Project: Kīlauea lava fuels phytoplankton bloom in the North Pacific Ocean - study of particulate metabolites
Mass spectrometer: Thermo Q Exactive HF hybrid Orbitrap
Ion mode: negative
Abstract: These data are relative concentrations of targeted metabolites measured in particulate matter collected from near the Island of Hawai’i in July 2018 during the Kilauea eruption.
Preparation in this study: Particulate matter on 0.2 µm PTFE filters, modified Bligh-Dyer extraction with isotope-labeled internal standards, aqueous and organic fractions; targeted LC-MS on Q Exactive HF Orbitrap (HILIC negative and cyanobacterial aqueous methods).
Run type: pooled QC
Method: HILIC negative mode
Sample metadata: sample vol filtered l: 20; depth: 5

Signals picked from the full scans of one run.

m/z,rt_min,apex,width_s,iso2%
130.503,10.21,8.1e4,15,-
143.045,10.21,7.5e4,8,-
424.857,10.21,6.7e4,17,-
294.889,10.21,5.5e4,28,-
372.866,10.21,5.4e4,12,-
168.832,10.21,4.3e4,20,-
95.957,10.21,3.1e4,7,-
181.071,10.23,3.0e5,14,-
107.035,10.23,2.1e5,5,-
145.051,10.23,1.0e5,12,-
109.040,10.23,6.6e4,9,-
206.822,10.23,5.4e4,34,-
101.023,10.23,4.3e4,11,-
162.838,10.24,6.3e4,8,-
213.073,10.24,5.7e4,20,-
256.236,10.24,3.5e4,18,-
309.880,10.24,3.3e4,7,-
138.019,10.26,4.0e4,5,-
248.935,10.28,1.2e5,8,-
247.061,10.28,8.1e4,34,-
137.940,10.28,5.1e4,9,-
116.927,10.28,4.6e4,17,-
292.892,10.29,2.9e5,47,-
306.881,10.29,1.4e5,7,-
308.878,10.29,1.4e5,8,-
250.932,10.29,1.2e5,8,-
61.001,10.29,1.1e5,13,-
204.825,10.29,9.0e4,36,-
316.723,10.29,6.8e4,39,-
195.811,10.29,6.2e4,10,-
61.036,10.29,5.0e4,10,-
310.903,10.31,3.0e5,48,-
138.920,10.31,1.9e5,58,-
310.875,10.31,7.1e4,8,-
252.942,10.31,4.1e4,11,-
182.861,10.31,3.4e4,7,-
155.011,10.32,1.2e5,8,-
108.901,10.32,6.3e4,26,-
178.858,10.32,3.9e4,9,-
259.921,10.32,3.7e4,7,-
113.923,10.34,2.2e5,35,-
346.880,10.34,1.0e5,22,-
87.971,10.34,6.8e4,12,-
187.061,10.35,1.4e5,10,-
96.921,10.35,1.1e5,64,-
202.828,10.35,7.0e4,43,-
116.917,10.35,5.9e4,15,-
141.001,10.35,3.7e4,6,-
194.804,10.37,1.0e5,13,-
352.859,10.37,4.5e4,15,-
96.927,10.38,3.9e4,9,-
293.892,10.40,7.7e4,28,-
99.008,10.40,4.0e4,6,-
234.929,10.40,3.8e4,24,-
130.916,10.41,1.1e5,58,-
130.504,10.41,1.0e5,8,-
128.515,10.41,9.3e4,9,-
177.859,10.41,5.6e4,11,-
140.001,10.41,3.7e4,7,-
210.840,10.41,3.7e4,8,-
197.958,10.43,5.0e4,25,-
68.995,10.43,3.0e4,8,-
367.886,10.43,3.0e4,6,-
115.920,10.45,5.0e4,24,-
165.019,10.45,3.4e4,10,-
112.985,10.46,9.7e4,72,-
128.515,10.46,8.2e4,10,-
60.983,10.48,8.3e4,17,-
348.876,10.48,3.7e4,12,-
142.914,10.49,4.1e4,13,-
154.898,10.51,4.5e4,9,-
128.783,10.51,3.4e4,16,-
84.008,10.51,3.0e4,11,-
287.125,10.52,2.2e5,10,-
132.857,10.52,5.4e4,40,-
281.088,10.54,5.6e4,6,-
160.027,10.54,5.4e4,14,-
327.120,10.57,2.8e5,8,-
107.035,10.57,1.7e5,6,-
128.864,10.57,9.9e4,63,-
283.130,10.57,9.5e4,7,-
118.040,10.57,7.6e4,14,-
124.014,10.57,4.3e4,5,-
407.000,10.57,4.2e4,6,-
87.044,10.57,4.0e4,7,-
103.998,10.57,3.5e4,10,-
72.992,10.57,2.6e4,5,-
605.544,10.58,4.1e4,6,-
168.017,10.60,7.4e4,6,-
262.941,10.60,6.0e4,6,-
260.944,10.62,5.9e4,7,-
233.155,10.62,5.7e4,21,-
156.996,10.63,3.4e4,5,-
149.045,10.65,8.2e4,8,-
228.070,10.65,3.2e4,10,-
396.913,10.66,1.2e5,7,-
128.999,10.66,3.7e4,13,-
338.966,10.68,2.8e5,6,87
302.990,10.68,1.8e5,7,-
398.910,10.68,1.3e5,7,-
